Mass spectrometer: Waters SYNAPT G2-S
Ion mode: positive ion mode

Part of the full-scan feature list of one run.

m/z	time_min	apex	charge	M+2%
154.124	11.14	2.3e2	-	-
1132.467	11.17	3.5e2	-	-
164.130	11.17	3.5e2	-	-
475.652	11.17	3.4e2	-	-
1100.321	11.17	3.0e2	-	-
313.273	11.17	2.3e2	-	-
499.361	11.20	4.3e2	-	-
898.501	11.20	4.3e2	-	-
369.245	11.20	4.2e2	-	-
339.230	11.20	3.3e2	-	-
567.314	11.20	2.8e2	-	-
103.077	11.20	2.7e2	-	-
121.103	11.20	2.4e2	-	-
809.526	11.26	3.8e2	-	-
503.180	11.26	3.3e2	-	-
139.125	11.26	2.3e2	-	-
1093.303	11.29	3.4e2	-	-
1028.357	11.29	3.4e2	-	-
124.967	11.29	3.1e2	-	-
950.298	11.33	2.8e2	-	-
183.115	11.33	2.8e2	-	-
645.339	11.33	2.5e2	-	-
627.334	11.36	3.7e2	-	-
541.272	11.36	3.3e2	-	-
1120.303	11.39	3.3e2	-	-
81.071	11.39	3.3e2	-	-
899.504	11.39	3.2e2	-	-
228.271	11.39	3.0e2	-	-
429.293	11.39	2.0e2	-	-
288.256	11.43	4.3e2	-	-
308.209	11.43	4.3e2	-	-
337.111	11.43	3.2e2	-	-
133.066	11.43	2.8e2	-	-
330.321	11.43	2.7e2	-	-
583.293	11.43	2.1e2	-	-
447.285	11.48	3.9e2	-	-
282.246	11.48	3.5e2	-	-
417.340	11.48	3.0e2	-	-
331.226	11.48	2.5e2	-	-
471.324	11.51	3.9e2	-	-
324.206	11.51	3.6e2	-	-
790.113	11.55	3.0e2	-	-
413.342	11.55	2.7e2	-	-
135.119	11.55	2.4e2	-	-
179.051	11.55	2.3e2	-	-
834.528	11.55	2.1e2	-	-
355.264	11.58	3.8e2	-	-
343.230	11.58	3.6e2	-	-
320.297	11.58	3.5e2	-	-
593.342	11.58	3.4e2	-	-
435.251	11.58	3.1e2	-	-
1036.388	11.58	2.3e2	-	-
1064.340	11.61	4.0e2	-	-
384.240	11.61	3.5e2	-	-
520.343	11.61	3.3e2	-	-
443.309	11.61	3.1e2	-	-
461.327	11.61	2.8e2	-	-
95.086	11.65	4.0e2	-	-
371.166	11.65	3.4e2	-	-
1093.321	11.65	2.9e2	-	-
342.272	11.65	2.9e2	-	-
365.109	11.65	2.3e2	-	-
258.282	11.70	4.2e2	-	-
371.258	11.70	3.8e2	-	-
247.246	11.77	3.1e2	-	-
873.502	11.80	4.2e2	-	-
529.666	11.80	3.1e2	-	-
1044.365	11.80	2.9e2	-	-
268.194	11.80	2.5e2	-	-
515.350	11.83	3.1e2	-	-
565.355	11.83	2.9e2	-	-
124.966	11.83	2.6e2	-	-
98.985	11.83	1.9e2	-	-
981.605	11.89	4.1e2	-	-
835.532	11.89	2.6e2	-	-
59.061	11.89	2.6e2	-	-
617.312	11.92	4.3e2	-	-
540.449	11.92	3.2e2	-	-
327.081	11.96	4.1e2	-	-
373.313	11.96	4.1e2	-	-
345.244	11.96	4.0e2	-	-
457.323	11.96	3.9e2	-	-
421.345	11.96	3.1e2	-	-
575.286	11.96	2.4e2	-	-
925.521	11.99	4.2e2	-	-
496.423	11.99	3.7e2	-	-
786.529	11.99	3.1e2	-	-
910.564	11.99	3.1e2	-	-
314.280	11.99	3.0e2	-	-
882.308	11.99	2.5e2	-	-
459.311	12.02	3.8e2	-	-
497.347	12.02	3.6e2	-	-
1078.339	12.02	3.3e2	-	-
383.292	12.06	4.2e2	-	-
495.396	12.06	3.4e2	-	-
465.257	12.06	2.9e2	-	-
594.767	12.06	2.9e2	-	-
170.130	12.11	2.7e2	-	-
513.419	12.11	2.5e2	-	-
399.277	12.14	4.0e2	-	-
133.087	12.14	3.6e2	-	-
81.071	12.14	3.6e2	-	-
647.353	12.14	3.2e2	-	-
496.343	12.14	3.2e2	-	-
263.240	12.14	2.7e2	-	-
593.342	12.18	3.6e2	-	-
159.061	12.18	3.6e2	-	-
531.257	12.18	3.0e2	-	-
814.561	12.18	2.6e2	-	-
91.055	12.21	4.1e2	-	-
410.027	12.21	3.8e2	-	-
385.309	12.21	3.5e2	-	-
258.281	12.21	3.2e2	-	-
239.238	12.21	2.4e2	-	-
203.181	12.21	2.3e2	-	-
272.261	12.24	4.0e2	-	-
475.297	12.24	3.5e2	-	-
477.360	12.24	2.8e2	-	-
811.528	12.28	3.8e2	-	-
641.284	12.28	3.5e2	-	-
195.125	12.33	3.4e2	-	-
689.165	12.33	2.7e2	-	-
140.004	12.33	2.5e2	-	-
118.066	12.33	2.4e2	-	-
301.144	12.33	2.2e2	-	-
421.342	12.37	3.7e2	-	-
421.238	12.37	3.5e2	-	-
894.550	12.37	2.9e2	-	-
831.505	12.37	2.4e2	-	-
453.285	12.40	4.2e2	-	-
524.371	12.40	3.7e2	-	-
533.352	12.40	3.6e2	-	-
439.349	12.40	3.1e2	-	-
183.195	12.40	2.8e2	-	-
643.312	12.43	3.8e2	-	-
267.271	12.43	3.6e2	-	-
387.294	12.43	3.5e2	-	-
329.320	12.43	3.5e2	-	-
351.102	12.43	3.3e2	-	-
567.238	12.47	3.5e2	-	-
371.256	12.47	3.4e2	-	-
629.338	12.47	3.3e2	-	-
345.248	12.47	3.2e2	-	-
879.496	12.47	2.7e2	-	-
793.506	12.50	3.9e2	-	-
929.522	12.50	2.9e2	-	-
124.088	12.56	2.9e2	-	-
299.260	12.62	4.2e2	-	-
171.151	12.62	4.2e2	-	-
768.673	12.62	4.0e2	-	-
465.357	12.62	3.6e2	-	-
284.298	12.62	3.6e2	-	-
679.484	12.62	3.4e2	-	-
911.731	12.62	3.1e2	-	-
638.528	12.66	3.7e2	-	-
219.059	12.66	3.2e2	-	-
247.243	12.66	2.5e2	-	-
613.492	12.66	2.3e2	-	-
293.214	12.66	2.1e2	-	-
423.312	12.69	3.9e2	-	-
605.543	12.69	3.3e2	-	-
964.804	12.69	2.6e2	-	-
819.526	12.74	3.4e2	-	-
598.492	12.78	3.5e2	-	-
350.256	12.78	3.2e2	-	-
170.131	12.78	3.0e2	-	-
574.494	12.78	2.5e2	-	-
928.744	12.85	4.1e2	-	-
597.491	12.85	3.4e2	-	-
343.230	12.85	3.4e2	-	-
618.518	12.85	3.2e2	-	-
263.240	12.85	3.0e2	-	-
820.605	12.88	3.7e2	-	-
793.680	12.91	3.9e2	-	-
810.613	12.91	3.4e2	-	-
639.504	12.91	2.8e2	-	-
621.287	12.97	3.3e2	-	-
507.408	12.97	3.2e2	-	-
595.374	13.00	4.2e2	-	-
642.529	13.00	3.7e2	-	-
788.541	13.00	2.8e2	-	-
109.103	13.03	3.2e2	-	-
760.586	13.07	4.1e2	-	-
590.434	13.07	3.8e2	-	-
929.523	13.10	4.0e2	-	-
603.301	13.10	3.9e2	-	-
796.518	13.10	3.6e2	-	-
777.589	13.10	3.5e2	-	-
458.351	13.10	3.4e2	-	-
588.513	13.10	3.3e2	-	-
368.428	13.10	3.2e2	-	-
561.491	13.10	3.1e2	-	-
823.472	13.14	4.0e2	-	-
616.506	13.14	3.8e2	-	-
881.685	13.14	3.7e2	-	-
619.533	13.14	3.7e2	-	-
900.496	13.14	2.9e2	-	-
95.087	13.14	2.9e2	-	-
634.460	13.14	2.6e2	-	-
343.234	13.19	3.9e2	-	-
111.093	13.19	3.7e2	-	-
533.427	13.19	3.6e2	-	-
451.363	13.19	3.3e2	-	-
770.511	13.19	3.1e2	-	-
385.297	13.19	3.0e2	-	-
150.114	13.19	2.8e2	-	-
537.285	13.23	4.2e2	-	-
843.594	13.23	4.1e2	-	-
925.550	13.23	3.7e2	-	-
657.509	13.23	3.5e2	-	-
371.254	13.23	3.3e2	-	-
466.368	13.23	3.0e2	-	-
831.502	13.26	4.1e2	-	-
724.608	13.26	3.9e2	-	-
165.994	13.26	3.7e2	-	-
345.245	13.26	3.1e2	-	-
632.499	13.26	2.9e2	-	-
531.410	13.29	4.2e2	-	-
814.560	13.29	4.1e2	-	-
483.374	13.29	3.9e2	-	-
577.375	13.29	3.2e2	-	-
561.495	13.33	3.9e2	-	-
819.530	13.33	3.5e2	-	-
951.809	13.33	3.4e2	-	-
405.359	13.33	3.4e2	-	-
212.204	13.36	4.1e2	-	-
830.495	13.36	4.0e2	-	-
948.793	13.36	3.4e2	-	-
787.490	13.36	2.8e2	-	-
770.506	13.42	4.1e2	-	-
834.614	13.42	3.4e2	-	-
581.315	13.45	3.9e2	-	-
385.348	13.45	3.9e2	-	-
901.720	13.45	3.8e2	-	-
449.387	13.45	3.8e2	-	-
603.467	13.45	2.7e2	-	-
912.750	13.45	2.6e2	-	-
586.475	13.48	3.7e2	-	-
587.474	13.48	3.6e2	-	-
831.595	13.52	4.0e2	-	-
953.744	13.55	3.8e2	-	-
441.303	13.55	3.5e2	-	-
912.572	13.55	3.3e2	-	-
164.130	13.55	3.2e2	-	-
909.727	13.61	4.3e2	-	-
746.570	13.61	4.2e2	-	-
779.528	13.61	4.0e2	-	-
952.818	13.61	3.8e2	-	-
831.510	13.64	4.1e2	-	-
926.710	13.64	3.4e2	-	-
637.514	13.67	4.3e2	-	-
883.708	13.67	3.5e2	-	-
957.694	13.67	2.5e2	-	-
342.311	13.74	3.9e2	-	-
847.475	13.74	3.3e2	-	-
851.722	13.83	3.7e2	-	-
619.533	13.83	2.8e2	-	-
945.791	13.86	4.1e2	-	-
947.807	13.86	3.6e2	-	-
826.627	13.90	3.1e2	-	-
165.993	13.90	3.1e2	-	-
724.613	13.90	3.0e2	-	-
906.777	13.93	3.5e2	-	-
867.538	13.93	2.4e2	-	-
931.616	13.96	4.3e2	-	-
895.478	13.96	4.2e2	-	-
856.512	13.96	4.1e2	-	-
835.551	13.96	3.9e2	-	-
814.563	13.96	3.4e2	-	-
925.714	13.96	3.4e2	-	-
345.246	14.00	3.8e2	-	-
777.591	14.00	3.3e2	-	-
845.526	14.05	3.9e2	-	-
371.258	14.09	4.0e2	-	-
282.246	14.09	3.6e2	-	-
788.618	14.09	3.3e2	-	-
945.733	14.12	4.2e2	-	-
483.373	14.12	3.7e2	-	-
844.515	14.16	4.0e2	-	-
611.361	14.16	3.6e2	-	-
778.663	14.16	3.3e2	-	-
884.708	14.19	3.6e2	-	-
934.810	14.19	3.3e2	-	-
790.554	14.19	3.2e2	-	-
355.263	14.19	3.0e2	-	-
818.586	14.19	2.7e2	-	-
603.294	14.25	4.2e2	-	-
439.383	14.25	4.0e2	-	-
819.511	14.25	3.9e2	-	-
833.603	14.25	3.9e2	-	-
611.507	14.25	3.6e2	-	-
797.638	14.25	3.5e2	-	-
782.495	14.25	3.3e2	-	-
531.407	14.25	3.2e2	-	-
945.793	14.28	4.1e2	-	-
883.712	14.28	3.9e2	-	-
812.501	14.28	3.8e2	-	-
212.203	14.28	3.8e2	-	-
631.558	14.28	3.7e2	-	-
920.483	14.28	3.5e2	-	-
953.753	14.28	3.4e2	-	-
935.737	14.28	3.2e2	-	-
724.616	14.28	3.2e2	-	-
628.506	14.31	4.2e2	-	-
540.450	14.31	3.6e2	-	-
584.479	14.31	3.5e2	-	-
912.559	14.31	3.2e2	-	-
716.560	14.42	3.5e2	-	-
